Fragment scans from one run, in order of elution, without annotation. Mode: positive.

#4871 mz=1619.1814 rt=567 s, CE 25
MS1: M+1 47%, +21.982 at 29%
ProductMz Int.
184.073 1.00
185.076 0.07
835.602 0.06
784.584 0.06
834.599 0.06
785.587 0.05
86.097 0.04
1619.178 0.04
125.000 0.02
198.089 0.02

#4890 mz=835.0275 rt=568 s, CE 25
ProductMz Int.
184.073 1.00
86.097 0.04
125.000 0.02

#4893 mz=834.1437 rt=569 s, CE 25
ProductMz Int.
184.073 1.00
86.097 0.05
125.000 0.02

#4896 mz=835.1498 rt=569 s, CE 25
ProductMz Int.
184.073 1.00
86.097 0.05
125.000 0.03

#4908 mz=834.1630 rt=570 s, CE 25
ProductMz Int.
184.073 1.00
86.097 0.04
125.000 0.02

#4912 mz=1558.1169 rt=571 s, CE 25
ProductMz Int.
184.073 1.00
834.599 0.22
86.097 0.03
125.000 0.02

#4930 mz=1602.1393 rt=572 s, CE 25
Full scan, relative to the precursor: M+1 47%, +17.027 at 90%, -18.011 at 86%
ProductMz Int.
184.073 1.00
834.599 0.19
835.603 0.04
185.076 0.04
86.097 0.03
836.605 0.03
125.000 0.02

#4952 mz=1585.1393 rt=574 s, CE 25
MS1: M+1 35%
ProductMz Int.
184.073 1.00
835.603 0.13
834.599 0.12
185.076 0.06
86.097 0.03
125.000 0.02

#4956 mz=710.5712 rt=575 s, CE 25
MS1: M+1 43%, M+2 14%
ProductMz Int.
301.215 1.00
492.752 0.22
82.075 0.22
474.221 0.20
115.020 0.20
423.655 0.19

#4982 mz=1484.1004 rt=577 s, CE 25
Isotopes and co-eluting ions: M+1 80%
ProductMz Int.
184.073 1.00
734.568 0.27
86.097 0.03
760.584 0.01
125.000 0.01

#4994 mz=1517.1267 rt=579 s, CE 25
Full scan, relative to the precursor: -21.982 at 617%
ProductMz Int.
184.073 1.00
783.570 0.12
782.567 0.11
146.981 0.08
185.076 0.07
1517.135 0.07
756.550 0.07
86.097 0.07
735.572 0.06
734.568 0.06

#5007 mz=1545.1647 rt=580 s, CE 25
ProductMz Int.
184.073 1.00
185.076 0.08
1545.163 0.06
86.097 0.04
734.569 0.04
811.602 0.04
784.579 0.04
810.599 0.04
735.573 0.04
785.585 0.03

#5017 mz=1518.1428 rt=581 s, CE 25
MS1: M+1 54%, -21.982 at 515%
ProductMz Int.
184.073 1.00
760.584 0.11
758.568 0.11
1518.150 0.06
86.097 0.05
198.089 0.03
146.981 0.02
125.000 0.02
783.569 0.02
782.566 0.01

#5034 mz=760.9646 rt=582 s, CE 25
ProductMz Int.
184.073 1.00
86.097 0.04
125.000 0.02

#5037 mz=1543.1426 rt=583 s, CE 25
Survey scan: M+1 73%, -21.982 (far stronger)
ProductMz Int.
184.073 1.00
782.566 0.35
783.570 0.35
146.982 0.19
599.501 0.17
723.493 0.15
600.504 0.13
724.497 0.12
86.097 0.11
1543.147 0.09

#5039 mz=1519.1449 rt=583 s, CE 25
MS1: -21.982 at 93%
ProductMz Int.
184.073 1.00
760.584 0.14
761.588 0.04
759.572 0.04
758.569 0.04
185.076 0.04
1519.150 0.04
86.097 0.04
198.089 0.02
125.000 0.01

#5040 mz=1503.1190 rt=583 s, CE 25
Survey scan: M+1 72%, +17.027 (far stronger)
ProductMz Int.
184.073 1.00
761.587 0.16
760.584 0.15
185.076 0.07
86.097 0.02
124.999 0.02

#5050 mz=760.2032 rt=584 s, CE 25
ProductMz Int.
184.073 1.00
86.097 0.04
125.000 0.02

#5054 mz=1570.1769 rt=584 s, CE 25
ProductMz Int.
184.073 1.00
185.075 0.06
86.097 0.05
760.584 0.03
811.602 0.03
761.587 0.03
810.599 0.03
125.000 0.03
198.088 0.02
104.107 0.01

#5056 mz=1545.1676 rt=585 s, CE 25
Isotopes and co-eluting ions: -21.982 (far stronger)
ProductMz Int.
184.073 1.00
786.599 0.09
760.584 0.09
86.097 0.04
185.076 0.03
198.089 0.02
125.000 0.02
811.601 0.01
735.573 0.01
104.107 0.01

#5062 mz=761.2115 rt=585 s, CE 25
ProductMz Int.
184.073 1.00
185.076 0.11
86.097 0.04
125.000 0.02

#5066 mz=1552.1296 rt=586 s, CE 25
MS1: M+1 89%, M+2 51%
ProductMz Int.
184.073 1.00
760.583 0.27
86.097 0.03
125.000 0.02

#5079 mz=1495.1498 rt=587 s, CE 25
ProductMz Int.
184.073 1.00
1495.151 0.08
734.568 0.07
761.587 0.07
735.571 0.07
185.076 0.07
760.583 0.07
86.097 0.03
198.089 0.02
125.000 0.01

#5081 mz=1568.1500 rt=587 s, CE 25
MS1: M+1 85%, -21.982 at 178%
ProductMz Int.
184.073 1.00
810.600 0.10
758.568 0.09
1568.165 0.05
86.097 0.04
198.089 0.02
125.000 0.02
651.534 0.02
185.076 0.01
104.107 0.01

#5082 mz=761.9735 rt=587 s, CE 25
ProductMz Int.
184.073 1.00
185.077 0.14
86.097 0.04
125.000 0.02

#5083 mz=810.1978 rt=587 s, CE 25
ProductMz Int.
184.073 1.00
86.097 0.04
125.000 0.02

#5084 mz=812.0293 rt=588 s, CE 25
ProductMz Int.
184.073 1.00
185.076 0.12
86.097 0.04
125.000 0.02

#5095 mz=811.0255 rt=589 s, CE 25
ProductMz Int.
184.073 1.00
86.097 0.04
125.000 0.03

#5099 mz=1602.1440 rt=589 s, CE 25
ProductMz Int.
184.073 1.00
810.599 0.23
86.097 0.03
125.000 0.02

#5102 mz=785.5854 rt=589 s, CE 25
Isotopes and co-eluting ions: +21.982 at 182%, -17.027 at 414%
ProductMz Int.
184.073 1.00
185.076 0.18
186.077 0.05
785.585 0.04
86.097 0.04
125.000 0.02
301.231 0.01

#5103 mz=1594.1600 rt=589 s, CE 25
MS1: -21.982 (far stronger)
ProductMz Int.
184.073 1.00
185.077 0.05
810.599 0.04
784.579 0.04
1594.179 0.04
86.097 0.04
760.584 0.03
811.602 0.03
834.597 0.02
125.000 0.02

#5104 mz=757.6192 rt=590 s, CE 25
ProductMz Int.
184.073 1.00
86.097 0.04
616.538 0.02
125.000 0.02

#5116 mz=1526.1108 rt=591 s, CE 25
ProductMz Int.
184.073 1.00
734.568 0.25
86.097 0.03
125.000 0.01
810.598 0.01
184.111 0.01

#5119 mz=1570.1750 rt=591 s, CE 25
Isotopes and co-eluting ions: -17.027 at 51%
ProductMz Int.
184.073 1.00
810.600 0.10
760.584 0.09
86.097 0.04
1570.178 0.04
198.089 0.02
125.000 0.02

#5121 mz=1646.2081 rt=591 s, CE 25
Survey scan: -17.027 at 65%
ProductMz Int.
184.073 1.00
836.615 0.10
810.600 0.10
86.097 0.04
1646.209 0.03
125.000 0.02
198.089 0.02

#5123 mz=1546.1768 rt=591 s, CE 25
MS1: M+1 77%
ProductMz Int.
184.073 1.00
760.584 0.10
786.600 0.10
1546.177 0.05
86.097 0.04
198.089 0.02
125.000 0.02
185.076 0.01

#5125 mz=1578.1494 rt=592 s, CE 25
ProductMz Int.
184.073 1.00
786.600 0.13
787.603 0.12
185.076 0.06
86.097 0.03
125.000 0.02

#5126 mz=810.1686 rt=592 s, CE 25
ProductMz Int.
184.073 1.00
86.097 0.04
125.000 0.02

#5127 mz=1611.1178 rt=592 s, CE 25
ProductMz Int.
677.549 1.00
651.534 0.96
678.553 0.93
652.537 0.80
184.073 0.12
95.086 0.08
81.070 0.07
91.054 0.06
93.070 0.05
109.101 0.05

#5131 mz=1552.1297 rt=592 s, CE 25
ProductMz Int.
184.073 1.00
760.583 0.27
86.097 0.03
125.000 0.02

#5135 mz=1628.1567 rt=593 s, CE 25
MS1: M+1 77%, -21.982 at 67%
ProductMz Int.
184.073 1.00
836.615 0.17
810.600 0.04
651.534 0.04
86.097 0.04
125.000 0.02
835.602 0.01
185.076 0.01

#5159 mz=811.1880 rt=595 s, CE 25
ProductMz Int.
184.073 1.00
185.076 0.06
86.097 0.05
125.000 0.03

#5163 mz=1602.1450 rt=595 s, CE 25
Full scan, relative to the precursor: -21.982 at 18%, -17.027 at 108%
ProductMz Int.
184.073 1.00
811.602 0.13
810.599 0.13
185.076 0.06
86.097 0.03
125.000 0.02

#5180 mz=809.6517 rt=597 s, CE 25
ProductMz Int.
184.073 1.00
626.519 0.14
146.981 0.10
750.510 0.09
86.097 0.07
604.538 0.04
185.076 0.03
125.000 0.03
625.519 0.02

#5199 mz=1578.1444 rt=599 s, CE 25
ProductMz Int.
184.073 1.00
786.599 0.24
86.097 0.03
125.000 0.02

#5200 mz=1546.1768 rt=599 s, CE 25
ProductMz Int.
184.073 1.00
760.584 0.11
786.600 0.11
1546.176 0.05
86.097 0.04
198.089 0.02
125.000 0.02
104.107 0.01

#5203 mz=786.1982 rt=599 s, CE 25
ProductMz Int.
184.073 1.00
86.097 0.04
125.000 0.02

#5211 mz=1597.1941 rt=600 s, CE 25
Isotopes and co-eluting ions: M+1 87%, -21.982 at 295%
ProductMz Int.
184.073 1.00
811.602 0.07
786.600 0.07
810.599 0.06
787.603 0.06
185.076 0.06
1597.197 0.05
86.097 0.04
198.089 0.02
125.000 0.02

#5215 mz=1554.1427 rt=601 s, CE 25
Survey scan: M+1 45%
ProductMz Int.
184.073 1.00
786.599 0.24
86.097 0.03
185.076 0.02
125.000 0.01

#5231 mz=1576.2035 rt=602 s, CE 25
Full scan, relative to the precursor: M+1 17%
ProductMz Int.
184.073 1.00
185.076 0.21
788.606 0.11
186.077 0.10
787.603 0.08
789.609 0.08
1576.207 0.07
86.097 0.04
786.600 0.03
790.613 0.03

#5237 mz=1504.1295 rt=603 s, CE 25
ProductMz Int.
184.073 1.00
786.599 0.26
86.097 0.03
125.000 0.02

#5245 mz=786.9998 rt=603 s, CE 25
ProductMz Int.
184.073 1.00
86.097 0.05
125.000 0.02

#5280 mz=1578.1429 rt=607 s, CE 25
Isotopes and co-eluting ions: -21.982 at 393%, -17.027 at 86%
ProductMz Int.
184.073 1.00
810.599 0.22
786.600 0.04
86.097 0.03
125.000 0.02
809.585 0.01

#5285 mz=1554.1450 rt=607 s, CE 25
ProductMz Int.
184.073 1.00
786.599 0.30
86.097 0.03
125.000 0.02

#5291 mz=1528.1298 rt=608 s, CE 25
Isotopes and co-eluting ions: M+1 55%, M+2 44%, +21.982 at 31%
ProductMz Int.
184.073 1.00
760.583 0.25
86.097 0.03
759.572 0.02
185.076 0.02
125.000 0.02
758.568 0.01
184.112 0.01

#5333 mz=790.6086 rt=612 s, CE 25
ProductMz Int.
184.073 1.00
649.516 0.35
164.008 0.14
747.493 0.10
120.966 0.08
627.534 0.05
185.076 0.04
186.077 0.04
86.097 0.04
605.549 0.03

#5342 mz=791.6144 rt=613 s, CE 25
ProductMz Int.
184.073 1.00
650.520 0.28
185.076 0.12
164.008 0.12
748.496 0.09
120.966 0.07
86.097 0.04
628.538 0.04
606.554 0.03
125.000 0.02

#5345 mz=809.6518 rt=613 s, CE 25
ProductMz Int.
184.073 1.00
185.076 0.07
86.097 0.06
626.519 0.04
146.981 0.03
750.512 0.03
125.000 0.03
186.078 0.02
668.562 0.01
604.538 0.01

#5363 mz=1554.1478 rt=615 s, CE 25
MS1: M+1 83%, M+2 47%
ProductMz Int.
184.073 1.00
786.599 0.26
86.097 0.03
125.000 0.02

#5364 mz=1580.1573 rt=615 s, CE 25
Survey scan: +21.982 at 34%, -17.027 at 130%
ProductMz Int.
184.073 1.00
812.615 0.21
86.097 0.03
627.534 0.03
125.000 0.02
811.604 0.01
185.076 0.01

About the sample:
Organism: Mus musculus
Mass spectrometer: Thermo Q Exactive Plus Orbitrap
Genotype: wild type
Material: liver
Treatment: 24 h fasting, no NAC
Method: positive mode, reversed phase C18
Sample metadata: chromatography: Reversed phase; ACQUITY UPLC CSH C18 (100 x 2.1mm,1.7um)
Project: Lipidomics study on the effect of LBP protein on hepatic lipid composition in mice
